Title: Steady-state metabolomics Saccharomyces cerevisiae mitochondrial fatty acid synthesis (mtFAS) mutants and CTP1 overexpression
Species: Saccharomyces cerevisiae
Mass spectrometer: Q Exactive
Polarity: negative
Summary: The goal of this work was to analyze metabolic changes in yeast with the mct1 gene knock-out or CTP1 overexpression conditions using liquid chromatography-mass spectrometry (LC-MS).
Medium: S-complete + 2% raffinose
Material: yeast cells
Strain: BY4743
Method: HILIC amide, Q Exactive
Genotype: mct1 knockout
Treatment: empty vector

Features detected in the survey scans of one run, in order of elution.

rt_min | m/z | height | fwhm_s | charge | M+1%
1.46 | 216.089 | 5.7e6 | 4 | - | -
1.46 | 181.052 | 5.6e6 | 2 | - | -
1.46 | 200.058 | 5.6e6 | 1 | - | -
1.46 | 199.074 | 5.4e6 | 2 | - | -
1.46 | 238.085 | 4.9e6 | 2 | - | -
1.46 | 185.047 | 4.8e6 | 2 | - | -
1.46 | 212.058 | 4.5e6 | 2 | - | -
1.46 | 208.063 | 4.5e6 | 1 | - | -
1.46 | 108.021 | 4.4e6 | 1 | - | -
1.46 | 266.116 | 4.3e6 | 2 | - | -
1.46 | 144.044 | 4.2e6 | 1 | - | -
1.46 | 146.047 | 4.1e6 | 1 | - | -
1.46 | 241.084 | 4.0e6 | 2 | - | -
1.46 | 160.063 | 4.0e6 | 2 | - | -
1.46 | 204.089 | 3.9e6 | 4 | - | -
1.46 | 135.032 | 3.8e6 | 1 | - | -
1.46 | 187.074 | 3.7e6 | 2 | - | -
1.46 | 197.058 | 3.6e6 | 1 | - | -
1.46 | 249.089 | 3.4e6 | 2 | - | -
1.46 | 118.005 | 3.4e6 | 1 | - | -
1.46 | 132.021 | 3.3e6 | 1 | - | -
1.46 | 191.094 | 3.3e6 | 2 | - | -
1.47 | 309.174 | 1.1e7 | 5 | - | -
1.47 | 323.190 | 4.0e6 | 5 | 1 | 25
1.47 | 279.163 | 8.5e6 | 5 | 1 | 16
1.47 | 353.200 | 7.1e6 | 5 | 1 | 19
1.47 | 337.205 | 3.7e6 | 6 | - | -
1.48 | 134.895 | 7.8e6 | 1 | - | -
1.48 | 85.004 | 6.2e6 | 39 | - | -
1.48 | 365.073 | 4.9e6 | 1 | - | -
1.48 | 275.094 | 4.0e6 | 2 | - | -
1.48 | 365.237 | 3.7e6 | 4 | - | -
1.49 | 397.226 | 4.7e6 | 5 | 1 | 18
1.50 | 327.190 | 3.4e6 | 4 | - | -
1.52 | 653.302 | 1.4e7 | 6 | 1 | 34
1.55 | 302.129 | 8.2e6 | 4 | - | -
1.55 | 82.030 | 6.6e6 | 5 | - | -
1.55 | 141.021 | 5.8e6 | 1 | - | -
1.55 | 117.021 | 5.4e6 | 1 | - | -
1.55 | 106.045 | 4.9e6 | 2 | - | -
1.55 | 121.028 | 3.5e6 | 2 | - | -
1.55 | 118.005 | 3.4e6 | 2 | - | -
1.56 | 96.057 | 8.3e6 | 11 | - | -
1.56 | 81.046 | 4.9e6 | 6 | - | -
1.58 | 126.905 | 1.2e7 | 4 | - | -
1.58 | 288.114 | 1.7e7 | 5 | - | -
1.58 | 148.052 | 1.6e7 | 8 | 1 | 9
1.58 | 92.026 | 1.6e7 | 3 | - | -
1.58 | 146.036 | 1.4e7 | 1 | 1 | 8
1.58 | 225.089 | 1.2e7 | 1 | - | -
1.58 | 184.063 | 1.1e7 | 1 | 1 | 10
1.58 | 183.068 | 1.1e7 | 4 | - | -
1.58 | 196.063 | 1.1e7 | 1 | 1 | 11
1.58 | 210.079 | 9.8e6 | 1 | - | -
1.58 | 237.089 | 9.4e6 | 1 | - | -
1.58 | 143.037 | 8.0e6 | 1 | - | -
1.58 | 120.021 | 7.1e6 | 1 | - | -
1.58 | 211.074 | 6.9e6 | 1 | - | -
1.58 | 147.031 | 6.5e6 | 1 | - | -
1.58 | 252.100 | 5.9e6 | 1 | 1 | 14
1.58 | 108.021 | 4.6e6 | 1 | - | -
1.58 | 251.105 | 4.4e6 | 2 | - | -
1.58 | 224.094 | 4.4e6 | 2 | - | -
1.58 | 190.074 | 4.1e6 | 2 | - | -
1.58 | 199.063 | 4.0e6 | 1 | - | -
1.58 | 104.026 | 3.9e6 | 1 | - | -
1.58 | 195.068 | 3.9e6 | 1 | - | -
1.58 | 132.021 | 3.6e6 | 1 | - | -
1.58 | 264.100 | 3.4e6 | 1 | - | -
1.58 | 172.063 | 2.1e7 | 1 | 1 | 11
1.58 | 116.026 | 1.9e7 | 1 | - | -
1.58 | 89.015 | 1.4e7 | 1 | - | -
1.58 | 169.052 | 9.4e6 | 1 | - | -
1.58 | 182.047 | 8.0e6 | 1 | - | -
1.58 | 158.047 | 7.4e6 | 1 | - | -
1.58 | 214.073 | 6.9e6 | 1 | - | -
1.58 | 170.047 | 6.2e6 | 1 | - | -
1.58 | 223.074 | 5.6e6 | 1 | - | -
1.58 | 181.052 | 4.8e6 | 1 | - | -
1.58 | 160.063 | 4.3e6 | 1 | - | -
1.58 | 79.030 | 4.0e6 | 1 | - | -
1.58 | 222.079 | 3.8e6 | 1 | - | -
1.58 | 187.074 | 3.5e6 | 1 | - | -
1.58 | 148.063 | 3.5e6 | 5 | - | -
1.60 | 82.030 | 7.3e6 | 1 | - | -
1.60 | 81.046 | 5.0e6 | 1 | - | -
1.62 | 155.037 | 1.5e7 | 2 | - | -
1.62 | 182.047 | 8.8e6 | 2 | - | -
1.62 | 141.021 | 7.1e6 | 1 | - | -
1.62 | 159.031 | 7.0e6 | 2 | - | -
1.62 | 117.021 | 5.9e6 | 1 | - | -
1.62 | 106.045 | 4.7e6 | 3 | - | -
1.62 | 131.045 | 4.6e6 | 2 | - | -
1.62 | 144.044 | 4.4e6 | 2 | - | -
1.62 | 212.058 | 3.8e6 | 2 | - | -
1.62 | 238.085 | 3.6e6 | 2 | - | -
1.62 | 144.021 | 3.6e6 | 2 | - | -
1.62 | 146.047 | 3.4e6 | 2 | - | -
1.62 | 118.005 | 3.4e6 | 1 | - | -
1.65 | 275.094 | 1.8e7 | 3 | 1 | 13
1.65 | 274.098 | 4.9e6 | 1 | 1 | 16
1.65 | 81.046 | 4.5e6 | 3 | - | -
1.66 | 82.030 | 5.6e6 | 4 | - | -
1.68 | 241.996 | 4.5e6 | 3 | - | -
1.70 | 116.026 | 1.9e7 | 2 | - | -
1.70 | 92.026 | 1.9e7 | 2 | 1 | 3
1.70 | 122.036 | 1.8e7 | 3 | - | -
1.70 | 163.063 | 1.6e7 | 3 | - | -
1.70 | 146.036 | 1.6e7 | 2 | 1 | 7
1.70 | 225.089 | 1.4e7 | 2 | - | -
1.70 | 89.015 | 1.3e7 | 2 | - | -
1.70 | 155.037 | 1.2e7 | 2 | - | -
1.70 | 184.063 | 1.2e7 | 3 | - | -
1.70 | 107.025 | 1.1e7 | 3 | 1 | 9
1.70 | 196.063 | 1.0e7 | 3 | - | -
1.70 | 93.010 | 9.9e6 | 2 | - | -
1.70 | 237.089 | 9.6e6 | 2 | 1 | 11
1.70 | 169.052 | 9.5e6 | 3 | - | -
1.70 | 119.025 | 9.2e6 | 3 | - | -
1.70 | 143.037 | 8.7e6 | 2 | - | -
1.70 | 158.047 | 8.2e6 | 3 | - | -
1.70 | 182.047 | 8.1e6 | 2 | - | -
1.70 | 161.047 | 8.0e6 | 3 | - | -
1.70 | 160.052 | 8.0e6 | 3 | - | -
1.70 | 211.074 | 7.9e6 | 2 | 1 | 11
1.70 | 120.021 | 7.8e6 | 2 | - | -
1.70 | 147.031 | 7.8e6 | 2 | - | -
1.70 | 149.047 | 7.6e6 | 3 | - | -
1.70 | 159.031 | 7.3e6 | 2 | - | -
1.70 | 82.030 | 6.8e6 | 1 | - | -
1.70 | 134.895 | 6.6e6 | 2 | - | -
1.70 | 252.100 | 6.4e6 | 2 | - | -
1.70 | 104.026 | 6.4e6 | 2 | - | -
1.70 | 158.036 | 5.8e6 | 2 | - | -
1.70 | 141.021 | 5.7e6 | 2 | - | -
1.70 | 170.047 | 5.7e6 | 2 | - | -
1.70 | 110.036 | 5.5e6 | 3 | - | -
1.70 | 117.021 | 5.3e6 | 2 | - | -
1.70 | 223.074 | 5.3e6 | 3 | - | -
1.70 | 81.046 | 5.3e6 | 3 | - | -
1.70 | 144.044 | 4.3e6 | 2 | - | -
1.70 | 130.046 | 4.1e6 | 3 | - | -
1.70 | 164.047 | 4.1e6 | 3 | - | -
1.70 | 132.021 | 3.9e6 | 2 | - | -
1.70 | 111.020 | 3.7e6 | 3 | - | -
1.70 | 187.074 | 3.7e6 | 2 | - | -
1.70 | 185.047 | 3.5e6 | 4 | - | -
1.70 | 150.031 | 3.5e6 | 3 | - | -
1.70 | 222.079 | 3.4e6 | 2 | - | -
1.70 | 146.047 | 3.4e6 | 2 | - | -
1.71 | 82.030 | 7.0e6 | 2 | - | -
1.71 | 99.020 | 3.5e6 | 3 | - | -
1.72 | 431.139 | 1.5e7 | 4 | 1 | 22
1.72 | 379.216 | 1.9e7 | 4 | 1 | 22
1.72 | 678.297 | 1.5e7 | 3 | 1 | 29
1.72 | 447.134 | 9.7e6 | 1 | 1 | 15
1.72 | 681.297 | 7.5e6 | 2 | 1 | 40
1.72 | 266.116 | 4.4e6 | 2 | - | -
1.72 | 915.600 | 3.6e6 | 2 | 1 | 85
1.72 | 697.291 | 3.5e6 | 4 | 1 | 38
1.73 | 199.007 | 5.0e6 | 4 | 1 | 11
1.74 | 134.895 | 5.2e6 | 1 | - | -
1.74 | 264.100 | 4.0e6 | 1 | - | -
1.76 | 291.196 | 5.8e6 | 2 | 1 | 18
1.76 | 124.992 | 5.5e6 | 4 | - | -
1.77 | 107.038 | 6.7e6 | 1 | - | -
1.77 | 108.021 | 6.4e6 | 1 | - | -
1.77 | 104.026 | 5.8e6 | 1 | - | -
1.77 | 148.063 | 3.9e6 | 1 | - | -
1.78 | 82.030 | 7.2e6 | 1 | - | -
1.78 | 233.155 | 7.7e6 | 4 | 1 | 22
1.78 | 277.144 | 5.5e6 | 4 | 1 | 32
1.79 | 186.079 | 2.0e7 | 1 | 1 | 10
1.79 | 144.057 | 1.8e7 | 2 | - | -
1.79 | 198.079 | 1.5e7 | 1 | 1 | 13
1.79 | 213.090 | 1.4e7 | 1 | 1 | 11
1.79 | 225.089 | 1.4e7 | 1 | - | -
1.79 | 237.089 | 1.2e7 | 1 | 1 | 12
1.79 | 155.037 | 1.1e7 | 1 | - | -
1.79 | 210.079 | 1.0e7 | 1 | - | -
1.79 | 156.057 | 9.8e6 | 3 | 1 | 8
1.79 | 196.063 | 9.8e6 | 1 | 1 | 10
1.79 | 183.068 | 9.4e6 | 1 | - | -
1.79 | 187.063 | 8.4e6 | 1 | - | -
1.79 | 169.052 | 8.3e6 | 1 | 1 | 12
1.79 | 211.074 | 8.2e6 | 1 | - | -
1.79 | 182.047 | 7.8e6 | 1 | - | -
1.79 | 252.100 | 7.7e6 | 1 | - | -
1.79 | 177.078 | 7.4e6 | 2 | - | -
1.79 | 212.094 | 7.3e6 | 2 | - | -
1.79 | 202.074 | 7.1e6 | 1 | - | -
1.79 | 115.030 | 6.3e6 | 1 | - | -
1.79 | 170.047 | 6.1e6 | 1 | - | -
1.79 | 108.057 | 6.0e6 | 2 | - | -
1.79 | 214.074 | 6.0e6 | 1 | - | -
1.79 | 162.079 | 6.0e6 | 1 | - | -
1.79 | 239.105 | 5.6e6 | 1 | - | -
1.79 | 223.074 | 5.3e6 | 1 | - | -
1.79 | 188.094 | 4.9e6 | 1 | - | -
1.79 | 228.089 | 4.9e6 | 1 | - | -
1.79 | 201.090 | 4.5e6 | 1 | - | -
1.79 | 199.074 | 4.4e6 | 1 | - | -
1.79 | 135.068 | 4.4e6 | 1 | - | -
1.79 | 264.100 | 4.4e6 | 2 | - | -
1.79 | 195.068 | 4.3e6 | 1 | - | -
1.79 | 251.105 | 4.1e6 | 1 | - | -
1.79 | 238.085 | 4.1e6 | 1 | - | -
1.79 | 266.116 | 4.0e6 | 1 | - | -
1.79 | 212.058 | 3.8e6 | 1 | - | -
1.79 | 199.063 | 3.8e6 | 1 | - | -
1.79 | 130.046 | 3.8e6 | 1 | - | -
1.79 | 181.052 | 3.7e6 | 1 | - | -
1.79 | 187.074 | 3.7e6 | 1 | - | -
1.79 | 241.084 | 3.6e6 | 1 | - | -
1.80 | 89.015 | 1.3e7 | 2 | - | -
1.80 | 159.031 | 7.9e6 | 1 | - | -
1.80 | 141.021 | 5.8e6 | 1 | - | -
1.80 | 82.030 | 5.6e6 | 2 | - | -
1.80 | 108.021 | 4.7e6 | 2 | - | -
1.80 | 134.060 | 4.2e6 | 2 | - | -
1.80 | 249.089 | 3.5e6 | 2 | - | -
1.80 | 172.052 | 3.4e6 | 1 | - | -
1.80 | 313.217 | 6.4e6 | 3 | 1 | 17
1.81 | 221.155 | 1.1e7 | 3 | 1 | 14
1.81 | 533.080 | 9.2e6 | 2 | - | -
1.81 | 373.045 | 8.4e6 | 4 | 1 | 31
1.81 | 279.233 | 7.6e6 | 3 | 1 | 15
1.81 | 417.322 | 7.3e6 | 2 | - | -
1.81 | 288.114 | 6.5e6 | 2 | - | -
1.81 | 248.080 | 6.1e6 | 3 | 2 | 28
1.81 | 365.200 | 4.8e6 | 1 | - | -
1.81 | 253.231 | 4.4e6 | 1 | - | -
1.81 | 247.170 | 4.2e6 | 4 | - | -
1.81 | 267.233 | 4.1e6 | 3 | - | -
1.81 | 301.166 | 3.8e6 | 2 | - | -
1.82 | 91.022 | 4.5e6 | 4 | - | -
1.83 | 269.078 | 7.6e6 | 2 | - | -
1.83 | 253.231 | 6.6e6 | 1 | - | -
1.83 | 211.134 | 5.3e6 | 2 | - | -
1.83 | 253.200 | 4.8e6 | 4 | - | -
1.83 | 331.228 | 4.2e6 | 4 | - | -
1.83 | 126.905 | 1.9e7 | 1 | - | -
1.83 | 124.992 | 1.1e7 | 2 | - | -
1.83 | 385.146 | 7.2e6 | 1 | - | -
1.83 | 82.954 | 5.5e6 | 1 | - | -
1.83 | 110.958 | 4.7e6 | 1 | - | -
1.83 | 353.180 | 4.1e6 | 2 | - | -
1.83 | 299.026 | 3.9e6 | 3 | - | -
1.83 | 413.124 | 3.6e6 | 3 | - | -
1.84 | 318.255 | 5.4e6 | 1 | - | -
1.84 | 628.469 | 3.6e6 | 3 | 1 | 56
1.84 | 184.063 | 1.2e7 | 2 | 1 | 10
1.84 | 175.063 | 1.2e7 | 2 | - | -
1.84 | 147.031 | 8.3e6 | 2 | - | -
1.84 | 158.047 | 7.2e6 | 2 | - | -
1.84 | 216.089 | 4.7e6 | 2 | - | -
1.84 | 131.045 | 4.5e6 | 2 | - | -
1.84 | 204.089 | 3.9e6 | 3 | - | -
1.84 | 146.056 | 3.7e6 | 1 | - | -
1.85 | 146.036 | 1.3e7 | 2 | - | -
1.85 | 120.021 | 9.0e6 | 1 | - | -
1.85 | 285.207 | 6.3e6 | 3 | - | -
1.85 | 108.021 | 5.5e6 | 1 | - | -
1.85 | 82.030 | 5.4e6 | 2 | - | -
1.85 | 117.021 | 5.2e6 | 2 | - | -
1.85 | 200.058 | 4.4e6 | 2 | - | -
1.85 | 99.020 | 4.3e6 | 2 | - | -
1.85 | 121.028 | 4.0e6 | 2 | - | -
1.85 | 104.026 | 3.7e6 | 2 | - | -
1.85 | 118.005 | 3.4e6 | 1 | - | -
1.85 | 223.028 | 1.9e7 | 4 | - | -
1.85 | 126.905 | 1.4e7 | 1 | - | -
1.85 | 124.992 | 8.3e6 | 2 | - | -
1.85 | 341.270 | 7.3e6 | 5 | - | -
1.85 | 275.094 | 6.4e6 | 1 | - | -
1.85 | 122.061 | 5.0e6 | 1 | - | -
1.85 | 199.007 | 4.1e6 | 5 | - | -
1.85 | 224.028 | 3.8e6 | 4 | - | -
1.86 | 340.228 | 2.0e7 | 4 | 1 | 26
1.86 | 239.060 | 7.2e6 | 2 | - | -
1.86 | 270.215 | 7.0e6 | 3 | - | -
1.86 | 267.196 | 5.8e6 | 4 | - | -
1.86 | 241.217 | 5.4e6 | 4 | 1 | 22
1.86 | 283.191 | 3.9e6 | 3 | - | -
1.86 | 171.103 | 3.9e6 | 3 | - | -
1.86 | 695.452 | 3.7e6 | 4 | - | -
1.86 | 389.291 | 3.6e6 | 4 | - | -
1.87 | 239.202 | 6.6e6 | 3 | - | -
1.87 | 159.082 | 5.6e6 | 3 | - | -
1.88 | 215.165 | 4.1e6 | 4 | - | -
1.88 | 133.066 | 4.3e6 | 5 | - | -
1.89 | 727.443 | 4.3e6 | 3 | 1 | 58
1.89 | 279.124 | 8.7e6 | 6 | 1 | 14
1.89 | 641.406 | 8.1e6 | 3 | 1 | 40
1.90 | 395.211 | 5.1e6 | 3 | - | -
1.90 | 446.193 | 4.1e6 | 2 | - | -
1.90 | 249.150 | 4.0e6 | 3 | - | -
1.90 | 432.288 | 1.2e7 | 3 | 1 | 23
1.90 | 513.122 | 6.2e6 | 4 | - | -
1.90 | 231.175 | 4.3e6 | 3 | - | -
1.90 | 213.186 | 3.3e6 | 4 | - | -
1.90 | 82.030 | 4.4e6 | 2 | - | -
1.91 | 96.964 | 5.3e6 | 4 | - | -
1.91 | 335.152 | 1.7e7 | 3 | 2 | 33
1.91 | 271.228 | 1.0e7 | 3 | - | -
1.91 | 639.405 | 3.9e6 | 3 | 1 | 35
1.92 | 457.206 | 1.4e7 | 6 | - | -
1.92 | 433.317 | 4.9e6 | 4 | 1 | 30
1.92 | 671.313 | 4.7e6 | 3 | - | -
1.92 | 295.228 | 4.2e6 | 5 | 1 | 29
1.92 | 227.029 | 3.8e6 | 4 | - | -
1.92 | 429.190 | 1.5e7 | 6 | - | -
1.92 | 386.182 | 3.8e6 | 4 | - | -
1.93 | 613.374 | 6.3e6 | 3 | 1 | 43
1.93 | 82.030 | 4.2e6 | 2 | - | -
1.94 | 431.184 | 2.0e7 | 4 | 1 | 19
1.94 | 385.179 | 1.9e7 | 4 | - | -
1.94 | 355.168 | 1.4e7 | 3 | - | -
1.95 | 549.075 | 1.5e7 | 2 | 1 | 29
1.95 | 513.122 | 1.1e7 | 2 | 1 | 43
1.95 | 448.174 | 9.6e6 | 2 | - | -
1.95 | 393.195 | 9.0e6 | 2 | 1 | 24
1.95 | 385.146 | 8.5e6 | 2 | - | -
1.95 | 284.223 | 7.5e6 | 3 | 1 | 18
1.95 | 323.153 | 5.7e6 | 2 | - | -
1.95 | 136.892 | 5.6e6 | 1 | - | -
1.95 | 326.093 | 5.5e6 | 4 | 1 | 24
1.95 | 110.958 | 5.4e6 | 5 | - | -
1.95 | 261.016 | 4.3e6 | 5 | - | -
1.95 | 380.219 | 4.1e6 | 2 | - | -
1.95 | 457.151 | 3.5e6 | 3 | 1 | 39
1.95 | 187.134 | 5.3e6 | 4 | - | -
1.96 | 221.155 | 1.2e7 | 3 | 1 | 19
1.96 | 243.196 | 1.1e7 | 3 | - | -
1.96 | 92.026 | 1.5e7 | 4 | - | -
1.96 | 282.104 | 7.5e6 | 3 | - | -
1.96 | 395.211 | 6.9e6 | 2 | 1 | 22
1.96 | 404.257 | 6.0e6 | 3 | - | -
1.96 | 365.164 | 5.2e6 | 2 | - | -
1.96 | 82.030 | 5.2e6 | 2 | - | -
1.96 | 234.001 | 4.8e6 | 2 | - | -
1.96 | 108.021 | 4.6e6 | 4 | - | -
1.96 | 358.993 | 4.2e6 | 3 | 1 | 23
1.97 | 134.895 | 1.7e7 | 1 | - | -
1.97 | 122.036 | 1.2e7 | 4 | - | -
1.97 | 269.078 | 8.9e6 | 2 | - | -
1.97 | 337.096 | 8.7e6 | 1 | 1 | 14
1.97 | 122.061 | 4.3e6 | 2 | - | -
1.97 | 337.169 | 4.3e6 | 2 | - | -
1.98 | 395.244 | 2.1e7 | 4 | 1 | 22
1.98 | 223.061 | 7.3e6 | 5 | 1 | 11
1.98 | 343.285 | 6.0e6 | 4 | - | -
1.98 | 121.029 | 3.6e6 | 3 | - | -
1.99 | 136.892 | 8.3e6 | 2 | - | -
1.99 | 129.056 | 7.0e6 | 5 | - | -
1.99 | 135.971 | 5.0e6 | 1 | - | -
1.99 | 133.992 | 4.8e6 | 1 | - | -
1.99 | 173.118 | 4.6e6 | 4 | - | -
1.99 | 122.062 | 4.2e6 | 1 | - | -
1.99 | 135.895 | 3.7e6 | 5 | - | -
1.99 | 159.068 | 2.1e7 | 4 | 1 | 9
1.99 | 210.079 | 9.1e6 | 2 | 1 | 10
1.99 | 196.063 | 7.5e6 | 5 | - | -
1.99 | 161.084 | 6.3e6 | 2 | - | -
1.99 | 82.030 | 5.0e6 | 2 | - | -
1.99 | 239.105 | 4.7e6 | 2 | - | -
1.99 | 216.089 | 3.9e6 | 5 | - | -
1.99 | 205.073 | 3.8e6 | 5 | - | -
2.00 | 90.010 | 2.1e7 | 4 | - | -
2.00 | 116.026 | 1.3e7 | 2 | - | -
2.00 | 163.063 | 1.2e7 | 4 | 1 | 7
2.00 | 198.079 | 1.2e7 | 4 | 1 | 11
2.00 | 146.036 | 1.1e7 | 2 | - | -
2.00 | 213.090 | 1.1e7 | 4 | 1 | 9
2.00 | 225.089 | 1.0e7 | 4 | 1 | 14
2.00 | 107.025 | 9.1e6 | 4 | - | -
2.00 | 89.015 | 8.8e6 | 2 | - | -
2.00 | 155.037 | 7.8e6 | 2 | - | -
2.00 | 175.063 | 7.6e6 | 5 | - | -
2.00 | 169.052 | 7.0e6 | 2 | - | -
2.00 | 173.047 | 7.0e6 | 4 | - | -
2.00 | 237.089 | 6.6e6 | 4 | 1 | 13
2.00 | 149.047 | 6.5e6 | 2 | - | -
2.00 | 119.025 | 6.3e6 | 4 | - | -
2.00 | 143.037 | 6.2e6 | 2 | - | -
2.00 | 187.063 | 6.2e6 | 2 | - | -
2.00 | 161.047 | 6.2e6 | 4 | - | -
2.00 | 147.032 | 6.2e6 | 4 | - | -
2.00 | 120.021 | 6.1e6 | 4 | - | -
2.00 | 159.031 | 5.9e6 | 2 | - | -
2.00 | 158.047 | 5.7e6 | 3 | - | -
2.00 | 170.047 | 5.4e6 | 4 | - | -
2.00 | 117.021 | 4.6e6 | 2 | - | -
2.00 | 200.058 | 4.3e6 | 5 | - | -
2.00 | 188.058 | 4.2e6 | 2 | - | -
2.00 | 158.036 | 3.9e6 | 2 | - | -
2.00 | 201.078 | 3.6e6 | 4 | - | -
2.00 | 184.063 | 9.6e6 | 4 | - | -
2.00 | 182.047 | 6.9e6 | 2 | - | -
2.00 | 95.025 | 6.1e6 | 4 | - | -
